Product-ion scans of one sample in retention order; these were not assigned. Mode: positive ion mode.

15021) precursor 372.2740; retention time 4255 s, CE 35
267.060 (10), 354.230 (999), 355.241 (13)

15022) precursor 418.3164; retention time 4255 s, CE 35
364.277 (86), 382.276 (528), 400.302 (999)

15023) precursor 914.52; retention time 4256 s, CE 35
609.781 (522), 670.351 (436), 679.641 (687), 702.424 (508), 710.618 (436), 728.841 (672), 744.075 (495), 767.100 (761), 783.636 (521), 837.201 (670), 838.013 (999), 868.763 (927), 896.169 (720), 897.403 (657)

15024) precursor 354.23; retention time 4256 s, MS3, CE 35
105.865 (217), 119.926 (46), 134.999 (41), 161.165 (90), 231.275 (135), 249.152 (447), 258.187 (38), 280.272 (62), 284.296 (111), 298.520 (49), 308.199 (76), 308.815 (50), 326.327 (126), 336.363 (999)

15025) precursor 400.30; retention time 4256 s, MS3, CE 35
281.248 (21), 298.746 (15), 336.207 (11), 354.079 (19), 364.371 (77), 382.410 (999)

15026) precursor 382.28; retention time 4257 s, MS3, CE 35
119.855 (83), 121.272 (119), 123.204 (18), 137.004 (39), 174.992 (49), 230.111 (111), 242.324 (31), 263.293 (260), 280.217 (28), 281.294 (154), 336.471 (687), 354.496 (114), 364.384 (999)

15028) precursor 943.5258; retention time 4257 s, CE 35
797.358 (879), 824.877 (904), 852.961 (777), 856.785 (941), 861.894 (525), 868.593 (672), 871.067 (540), 877.337 (999), 887.093 (850), 888.113 (914), 897.957 (637), 904.572 (712), 926.991 (839), 935.173 (540)

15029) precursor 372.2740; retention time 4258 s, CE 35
267.132 (13), 354.236 (999), 355.160 (17)

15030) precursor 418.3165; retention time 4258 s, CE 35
286.214 (14), 329.201 (16), 337.281 (10), 355.235 (12), 364.395 (77), 372.280 (13), 382.388 (621), 399.779 (72), 400.398 (999), 409.438 (27)

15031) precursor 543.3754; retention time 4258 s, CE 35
384.263 (45), 398.284 (26), 400.463 (22), 412.237 (999), 426.324 (427), 525.249 (136)

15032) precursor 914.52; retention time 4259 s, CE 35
634.844 (276), 708.267 (350), 737.320 (657), 774.550 (242), 803.702 (499), 821.124 (339), 857.514 (234), 859.192 (434), 868.911 (277), 870.609 (447), 883.636 (295), 884.433 (288), 896.657 (999), 897.976 (616)

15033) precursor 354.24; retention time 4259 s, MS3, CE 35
105.968 (358), 119.990 (115), 132.868 (79), 135.013 (56), 202.141 (58), 231.225 (125), 235.252 (68), 249.163 (684), 272.076 (115), 292.550 (43), 308.321 (105), 318.302 (46), 336.360 (999), 337.192 (64)

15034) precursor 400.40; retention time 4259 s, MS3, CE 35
268.320 (10), 284.385 (13), 354.346 (16), 364.345 (92), 372.352 (13), 382.356 (999)

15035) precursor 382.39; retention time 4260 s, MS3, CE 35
119.944 (169), 178.999 (39), 245.347 (164), 248.357 (30), 263.141 (85), 275.726 (31), 281.315 (118), 296.571 (38), 299.303 (37), 300.277 (39), 318.243 (30), 336.429 (991), 354.456 (200), 364.424 (999)

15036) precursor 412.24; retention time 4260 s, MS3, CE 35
224.241 (41), 287.305 (12), 313.330 (39), 384.283 (999)

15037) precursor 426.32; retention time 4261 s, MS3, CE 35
279.084 (21), 313.178 (16), 327.383 (81), 398.239 (999)

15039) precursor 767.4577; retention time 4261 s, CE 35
376.150 (284), 383.258 (407), 452.541 (258), 599.042 (324), 607.305 (260), 623.223 (291), 630.908 (336), 636.321 (445), 696.612 (361), 699.380 (283), 722.201 (482), 734.233 (668), 748.630 (322), 749.780 (999)

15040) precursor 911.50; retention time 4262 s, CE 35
555.567 (289), 565.353 (532), 588.484 (436), 691.501 (685), 750.717 (253), 785.442 (267), 793.586 (419), 798.708 (385), 804.678 (999), 833.380 (323), 858.483 (502), 879.681 (650), 886.358 (777), 898.017 (281)

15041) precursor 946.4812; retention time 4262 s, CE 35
361.927 (349), 616.788 (402), 764.530 (448), 799.014 (276), 837.122 (640), 851.866 (291), 853.541 (707), 875.640 (369), 881.754 (238), 898.658 (902), 910.014 (613), 925.154 (999), 927.585 (337), 928.565 (670)

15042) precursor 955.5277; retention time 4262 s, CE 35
436.398 (614), 556.492 (420), 630.491 (488), 632.266 (244), 647.284 (435), 766.533 (347), 823.397 (554), 824.213 (436), 867.486 (526), 893.564 (614), 896.792 (999), 912.175 (824), 920.425 (786), 940.476 (732)

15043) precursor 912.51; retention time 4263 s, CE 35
600.366 (215), 616.893 (134), 671.331 (146), 703.096 (161), 793.866 (184), 800.194 (142), 829.663 (136), 844.228 (135), 852.931 (180), 862.494 (299), 878.763 (289), 882.330 (999), 894.857 (314), 898.711 (472)

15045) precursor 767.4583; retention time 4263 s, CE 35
441.182 (185), 571.124 (228), 577.546 (219), 601.591 (307), 614.563 (186), 629.788 (315), 633.402 (267), 667.910 (184), 671.582 (230), 680.202 (191), 749.097 (999), 749.989 (257), 755.362 (200), 757.716 (193)

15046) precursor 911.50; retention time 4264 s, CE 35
355.370 (558), 425.292 (287), 449.048 (259), 629.180 (240), 664.602 (255), 780.235 (236), 810.558 (431), 836.151 (560), 846.471 (449), 867.448 (498), 868.837 (323), 874.518 (429), 889.854 (999), 902.479 (451)

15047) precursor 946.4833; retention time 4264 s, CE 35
458.432 (250), 548.219 (416), 683.123 (342), 728.716 (242), 752.302 (289), 781.495 (332), 815.296 (464), 828.439 (999), 877.617 (795), 887.013 (432), 901.795 (656), 910.548 (284), 921.701 (253), 928.612 (626)

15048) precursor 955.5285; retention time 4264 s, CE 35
645.142 (414), 702.501 (408), 707.914 (461), 743.465 (407), 775.391 (362), 842.681 (387), 849.841 (556), 869.796 (327), 898.357 (999), 909.984 (334), 918.803 (578), 922.070 (746), 927.638 (460), 937.590 (435)

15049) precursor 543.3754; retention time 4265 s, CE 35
384.284 (37), 398.302 (17), 400.455 (24), 412.205 (999), 426.303 (789), 507.330 (15), 510.797 (11), 524.636 (40), 525.324 (127), 532.029 (11)

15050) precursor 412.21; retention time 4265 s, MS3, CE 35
224.061 (54), 265.012 (34), 313.345 (40), 384.293 (999)

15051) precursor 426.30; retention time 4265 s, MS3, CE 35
251.152 (14), 279.064 (109), 327.373 (63), 382.174 (10), 398.309 (999)

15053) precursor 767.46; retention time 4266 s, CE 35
608.697 (506), 621.342 (481), 623.036 (999), 636.524 (824), 640.006 (750), 648.985 (483), 654.297 (872), 714.798 (805), 715.710 (546), 723.520 (927), 748.352 (468), 749.105 (967), 756.206 (501), 758.141 (680)

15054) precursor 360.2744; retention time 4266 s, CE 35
130.005 (10), 148.029 (11), 314.350 (15), 324.172 (74), 342.211 (999)

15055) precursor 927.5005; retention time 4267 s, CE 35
509.119 (506), 527.286 (997), 645.563 (193), 663.329 (362), 735.810 (205), 744.568 (321), 832.135 (640), 858.127 (355), 861.750 (234), 876.756 (999), 880.363 (229), 908.576 (230), 909.754 (175), 910.774 (344)

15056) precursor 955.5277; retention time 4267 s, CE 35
629.269 (212), 630.239 (249), 684.213 (235), 741.012 (247), 745.678 (275), 768.025 (437), 780.956 (889), 806.416 (181), 818.652 (319), 820.335 (199), 825.509 (407), 838.042 (222), 846.357 (293), 937.615 (999)

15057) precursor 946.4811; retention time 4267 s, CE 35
617.569 (720), 625.425 (727), 661.782 (610), 715.554 (819), 762.944 (825), 771.337 (711), 772.412 (581), 814.638 (639), 848.009 (879), 903.037 (595), 904.427 (913), 927.396 (563), 928.327 (999), 934.321 (867)

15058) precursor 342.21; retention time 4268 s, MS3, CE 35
106.000 (341), 129.957 (123), 137.123 (16), 148.030 (127), 148.959 (14), 171.249 (14), 195.150 (36), 212.356 (27), 219.288 (106), 237.133 (140), 254.923 (16), 296.294 (136), 314.161 (202), 324.296 (999)

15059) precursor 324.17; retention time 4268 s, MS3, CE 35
129.983 (999), 177.068 (203), 195.084 (654), 278.392 (61), 282.406 (25), 296.190 (229), 306.408 (43)

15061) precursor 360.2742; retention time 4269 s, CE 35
130.073 (13), 148.004 (14), 314.263 (15), 324.194 (52), 342.212 (999)

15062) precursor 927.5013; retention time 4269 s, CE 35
527.340 (999), 582.510 (251), 671.023 (371), 682.414 (247), 686.369 (246), 754.334 (234), 783.990 (258), 796.855 (461), 814.694 (440), 836.176 (355), 836.925 (375), 861.042 (459), 908.809 (777), 909.818 (799)

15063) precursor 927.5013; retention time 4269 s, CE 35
527.224 (654), 528.350 (357), 569.557 (447), 570.408 (350), 703.824 (668), 757.880 (412), 794.598 (366), 814.236 (999), 815.404 (482), 852.675 (515), 875.440 (814), 884.753 (990), 905.925 (862), 909.731 (533)

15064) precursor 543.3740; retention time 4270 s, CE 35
264.870 (12), 279.010 (18), 384.178 (61), 398.378 (14), 400.483 (27), 412.207 (999), 426.182 (724), 430.046 (11), 525.340 (126), 535.073 (10)

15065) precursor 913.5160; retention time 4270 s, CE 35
563.272 (236), 670.780 (244), 683.461 (308), 692.632 (413), 730.375 (251), 799.191 (342), 806.377 (247), 812.241 (400), 850.925 (378), 852.725 (232), 863.478 (528), 884.564 (696), 896.250 (999), 899.489 (482)

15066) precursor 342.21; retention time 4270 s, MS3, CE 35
106.008 (324), 129.966 (141), 147.971 (182), 149.017 (32), 195.047 (56), 211.995 (45), 219.155 (68), 237.169 (77), 255.182 (67), 286.279 (30), 296.362 (141), 314.266 (212), 324.257 (999), 325.326 (55)

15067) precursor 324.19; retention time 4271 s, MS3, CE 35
130.006 (999), 177.085 (831), 194.774 (849), 240.089 (230), 250.394 (274), 278.293 (192), 282.480 (230), 296.212 (879), 306.246 (834)

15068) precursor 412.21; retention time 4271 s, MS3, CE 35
124.004 (11), 224.131 (113), 265.012 (100), 286.898 (16), 313.336 (38), 384.188 (999)

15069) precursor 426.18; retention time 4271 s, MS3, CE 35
251.185 (80), 278.988 (510), 301.124 (12), 327.143 (59), 354.947 (12), 397.021 (11), 398.304 (999)

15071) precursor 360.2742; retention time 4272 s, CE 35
148.014 (15), 314.086 (23), 324.233 (62), 342.269 (999)

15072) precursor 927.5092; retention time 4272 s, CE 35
441.481 (460), 525.031 (488), 532.171 (530), 552.178 (624), 564.311 (999), 732.945 (719), 813.007 (514), 819.537 (576), 844.421 (534), 868.732 (497), 873.321 (366), 874.086 (371), 876.729 (379), 909.745 (447)

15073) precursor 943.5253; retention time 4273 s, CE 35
424.289 (567), 559.443 (519), 655.167 (354), 669.213 (373), 671.652 (518), 728.387 (584), 734.888 (821), 814.106 (837), 859.379 (534), 861.716 (365), 882.704 (492), 897.801 (547), 924.169 (999), 925.856 (392)

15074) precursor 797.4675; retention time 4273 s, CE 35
423.464 (237), 439.908 (128), 441.345 (393), 535.513 (100), 552.256 (237), 581.407 (316), 599.294 (999), 617.265 (165), 665.206 (303), 666.383 (212), 699.961 (86), 720.034 (109), 753.699 (202), 779.509 (341)

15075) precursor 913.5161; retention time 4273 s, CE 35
649.601 (305), 681.723 (267), 683.297 (273), 695.636 (367), 725.045 (341), 738.111 (464), 764.355 (386), 781.529 (316), 782.423 (606), 791.396 (305), 804.083 (404), 884.651 (341), 894.769 (520), 895.617 (999)

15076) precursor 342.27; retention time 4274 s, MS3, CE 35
105.948 (421), 129.909 (55), 147.957 (88), 195.047 (37), 212.239 (33), 219.153 (95), 237.317 (107), 255.102 (42), 258.233 (25), 296.403 (121), 306.529 (36), 314.076 (180), 324.299 (999), 325.412 (30)

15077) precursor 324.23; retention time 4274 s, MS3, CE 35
96.934 (62), 111.067 (76), 121.067 (59), 124.996 (78), 129.992 (601), 151.889 (45), 177.042 (655), 195.100 (999), 268.326 (236), 282.170 (155), 296.363 (403), 306.501 (42)

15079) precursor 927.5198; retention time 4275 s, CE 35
527.254 (999), 595.733 (176), 653.381 (222), 660.204 (160), 705.247 (165), 760.689 (136), 778.324 (267), 804.301 (453), 814.408 (168), 861.648 (156), 877.984 (190), 889.251 (234), 909.348 (606), 911.025 (234)

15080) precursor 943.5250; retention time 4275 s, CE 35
401.220 (382), 495.171 (284), 600.515 (393), 798.880 (436), 812.035 (322), 813.452 (414), 829.525 (562), 860.465 (610), 886.823 (420), 900.665 (348), 904.595 (357), 910.077 (482), 926.535 (999), 927.436 (549)

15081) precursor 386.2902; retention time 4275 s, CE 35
129.027 (15), 252.220 (19), 256.124 (30), 258.158 (11), 268.248 (15), 297.191 (26), 322.248 (13), 350.311 (310), 368.245 (999)

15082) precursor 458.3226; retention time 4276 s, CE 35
255.072 (22), 300.344 (33), 301.322 (238), 318.301 (12), 327.252 (679), 394.307 (18), 412.312 (480), 422.241 (21), 440.298 (999)

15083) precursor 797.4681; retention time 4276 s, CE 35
376.075 (65), 405.195 (78), 423.400 (293), 438.206 (74), 441.396 (279), 537.109 (96), 552.262 (113), 581.498 (142), 599.407 (999), 666.434 (83), 697.463 (69), 752.487 (78), 778.595 (155), 779.547 (78)

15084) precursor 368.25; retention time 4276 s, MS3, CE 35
242.981 (11), 252.103 (18), 261.191 (20), 279.290 (95), 297.208 (101), 322.273 (352), 340.144 (21), 350.217 (999)

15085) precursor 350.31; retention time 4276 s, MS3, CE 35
149.049 (24), 151.181 (14), 163.022 (20), 207.887 (23), 233.383 (29), 242.588 (22), 243.268 (124), 256.017 (20), 261.306 (394), 279.230 (102), 280.052 (31), 304.345 (55), 322.286 (999), 332.439 (74)

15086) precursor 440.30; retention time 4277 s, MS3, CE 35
254.160 (24), 282.209 (63), 300.246 (715), 327.241 (45), 394.364 (303), 412.305 (999), 422.201 (127)

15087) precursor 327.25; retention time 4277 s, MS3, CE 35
97.983 (148), 143.109 (102), 187.116 (999), 237.355 (87), 255.277 (684), 299.430 (10)

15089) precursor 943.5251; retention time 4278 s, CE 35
383.202 (411), 401.277 (999), 529.597 (754), 599.191 (454), 625.439 (728), 726.368 (435), 849.921 (587), 852.910 (858), 886.814 (762), 902.620 (741), 903.888 (696), 909.643 (427), 915.916 (446), 924.933 (505)

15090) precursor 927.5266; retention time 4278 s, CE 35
451.258 (785), 469.204 (480), 527.225 (625), 723.596 (466), 742.566 (523), 747.910 (410), 786.075 (872), 789.480 (999), 812.394 (504), 842.551 (485), 860.183 (587), 883.692 (921), 903.687 (465), 909.471 (892)

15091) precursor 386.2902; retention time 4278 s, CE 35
129.062 (14), 252.104 (13), 256.184 (17), 258.225 (14), 261.251 (15), 268.207 (14), 297.207 (15), 322.216 (19), 350.241 (366), 368.268 (999)

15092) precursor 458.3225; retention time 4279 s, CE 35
255.244 (20), 300.218 (18), 301.268 (265), 327.255 (654), 394.337 (17), 412.322 (433), 422.267 (15), 440.304 (999)

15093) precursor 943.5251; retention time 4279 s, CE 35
348.917 (468), 695.102 (545), 758.623 (385), 780.769 (380), 827.631 (434), 845.027 (393), 858.077 (398), 887.361 (619), 900.556 (410), 904.763 (999), 909.693 (552), 911.353 (371), 912.445 (412), 926.430 (574)

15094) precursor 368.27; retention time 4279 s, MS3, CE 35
243.231 (11), 252.232 (28), 261.297 (25), 279.297 (99), 297.223 (126), 322.180 (398), 350.293 (999)

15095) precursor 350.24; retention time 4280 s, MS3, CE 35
163.071 (25), 173.179 (20), 177.045 (21), 226.061 (21), 242.361 (50), 243.261 (211), 254.085 (24), 261.263 (406), 270.414 (24), 279.172 (42), 290.351 (19), 294.429 (72), 322.281 (999), 332.196 (41)

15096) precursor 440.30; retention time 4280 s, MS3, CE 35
254.028 (13), 282.210 (99), 300.246 (760), 327.261 (87), 394.366 (314), 412.322 (999), 422.290 (84)

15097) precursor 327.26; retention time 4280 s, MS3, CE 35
97.952 (255), 143.093 (206), 187.144 (999), 210.183 (16), 237.398 (210), 238.507 (24), 255.315 (475), 281.146 (44)

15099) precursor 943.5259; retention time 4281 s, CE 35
529.318 (490), 717.767 (402), 736.561 (374), 747.685 (368), 813.994 (451), 852.539 (492), 877.687 (360), 880.968 (566), 882.697 (425), 886.757 (378), 904.246 (999), 907.805 (459), 910.394 (411), 924.871 (499)

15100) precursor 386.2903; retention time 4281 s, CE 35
256.147 (25), 258.118 (17), 268.190 (17), 297.201 (16), 322.292 (17), 350.293 (289), 368.185 (999)

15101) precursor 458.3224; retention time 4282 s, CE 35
255.244 (23), 327.281 (664), 394.306 (12), 412.274 (409), 422.435 (16), 440.286 (999)

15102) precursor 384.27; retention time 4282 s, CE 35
243.216 (11), 261.254 (26), 279.262 (16), 286.238 (23), 297.269 (11), 348.288 (31), 366.263 (999)

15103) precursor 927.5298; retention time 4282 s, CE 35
528.006 (315), 582.436 (217), 624.361 (282), 775.489 (179), 821.580 (332), 829.922 (233), 870.585 (232), 877.437 (462), 898.092 (362), 904.108 (187), 905.371 (259), 909.227 (999), 910.277 (203), 918.756 (236)

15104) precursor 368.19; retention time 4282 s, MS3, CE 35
214.169 (21), 224.245 (15), 238.341 (11), 252.213 (34), 261.255 (36), 270.192 (12), 279.222 (106), 297.120 (110), 322.261 (388), 340.299 (13), 350.192 (999)

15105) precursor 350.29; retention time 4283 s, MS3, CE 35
162.948 (34), 177.088 (29), 200.178 (37), 214.211 (25), 228.227 (29), 233.252 (17), 243.153 (99), 252.458 (16), 261.191 (407), 266.310 (16), 279.249 (105), 304.414 (41), 322.265 (999), 332.283 (45)

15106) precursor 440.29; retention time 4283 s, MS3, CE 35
254.050 (30), 282.281 (147), 300.313 (847), 301.317 (19), 327.327 (58), 394.303 (284), 412.315 (999), 422.254 (74)

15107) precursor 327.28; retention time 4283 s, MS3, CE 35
98.019 (275), 143.087 (22), 169.213 (14), 172.245 (21), 187.048 (999), 213.124 (13), 237.304 (139), 255.182 (876), 255.794 (47), 282.190 (18), 309.322 (88)

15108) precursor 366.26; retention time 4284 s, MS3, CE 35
105.904 (11), 243.263 (44), 254.235 (14), 261.204 (137), 268.119 (68), 272.414 (11), 279.268 (54), 296.301 (31), 302.356 (17), 310.358 (14), 320.278 (102), 322.414 (14), 338.263 (58), 348.387 (999)

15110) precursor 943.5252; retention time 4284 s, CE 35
401.316 (426), 529.289 (275), 605.474 (214), 674.681 (168), 704.930 (160), 747.476 (193), 797.280 (220), 829.986 (168), 844.849 (234), 852.951 (284), 877.629 (409), 903.981 (241), 906.280 (215), 925.513 (999)

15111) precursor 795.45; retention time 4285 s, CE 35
245.060 (53), 421.326 (322), 439.320 (757), 457.187 (70), 517.711 (32), 557.413 (89), 579.383 (32), 597.377 (999), 615.112 (110), 693.144 (33), 728.642 (39), 737.240 (30), 776.554 (34), 777.389 (64)

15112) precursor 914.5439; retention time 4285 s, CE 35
454.369 (254), 490.460 (640), 496.233 (276), 649.399 (204), 702.448 (296), 729.450 (176), 749.755 (221), 783.609 (272), 836.377 (618), 851.428 (214), 858.825 (270), 874.788 (999), 876.663 (185), 881.428 (236)

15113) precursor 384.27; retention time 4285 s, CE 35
261.176 (29), 279.328 (17), 286.204 (26), 296.241 (12), 297.308 (14), 348.400 (31), 366.284 (999)

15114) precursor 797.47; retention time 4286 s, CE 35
422.482 (139), 423.481 (472), 439.156 (122), 441.349 (422), 571.440 (85), 581.496 (192), 598.475 (459), 599.407 (999), 614.685 (103), 617.096 (102), 684.856 (104), 749.165 (92), 778.552 (122), 779.600 (230)

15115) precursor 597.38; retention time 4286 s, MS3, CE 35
219.047 (191), 245.382 (190), 263.283 (177), 271.315 (177), 296.485 (134), 347.224 (200), 393.431 (193), 403.526 (144), 419.274 (140), 421.463 (999), 423.439 (416), 431.213 (333), 439.613 (824), 579.504 (959)

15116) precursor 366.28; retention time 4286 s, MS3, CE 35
243.283 (31), 244.290 (14), 254.150 (24), 261.167 (142), 268.107 (31), 278.491 (25), 279.282 (59), 296.201 (39), 302.359 (26), 308.324 (14), 320.354 (122), 330.643 (14), 338.329 (91), 348.360 (999)

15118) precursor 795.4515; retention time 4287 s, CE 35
409.334 (22), 421.430 (323), 439.351 (764), 557.276 (51), 579.386 (75), 597.373 (999), 615.217 (131), 633.060 (31), 657.060 (21), 697.049 (24), 729.229 (21), 745.331 (22), 776.852 (37), 777.671 (25)

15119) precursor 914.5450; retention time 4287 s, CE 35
547.230 (524), 554.249 (569), 648.367 (640), 711.387 (627), 712.061 (619), 716.488 (999), 749.658 (611), 782.855 (611), 856.629 (651), 859.450 (608), 862.917 (675), 888.969 (908), 895.543 (538), 896.510 (467)

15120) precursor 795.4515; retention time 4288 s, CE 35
245.109 (55), 309.365 (65), 403.119 (72), 421.379 (418), 422.353 (340), 439.353 (999), 440.408 (748), 458.563 (75), 558.491 (66), 597.236 (972), 598.370 (839), 615.183 (107), 634.283 (85), 778.162 (150)

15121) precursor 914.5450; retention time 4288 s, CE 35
556.636 (368), 565.318 (351), 574.345 (485), 775.626 (471), 776.982 (444), 787.312 (581), 792.362 (474), 823.894 (456), 836.737 (999), 847.645 (479), 870.060 (742), 885.361 (447), 896.561 (421), 897.654 (548)

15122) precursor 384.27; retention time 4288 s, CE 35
243.223 (10), 261.224 (18), 272.192 (14), 278.716 (11), 286.186 (14), 348.270 (29), 356.316 (13), 366.258 (999)

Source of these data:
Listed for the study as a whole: food metagenome, blank sample
Mass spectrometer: LTQ-FT (Thermo Fisher Scientific)
Sample: organism: food metagenome; food: Natto
Dataset: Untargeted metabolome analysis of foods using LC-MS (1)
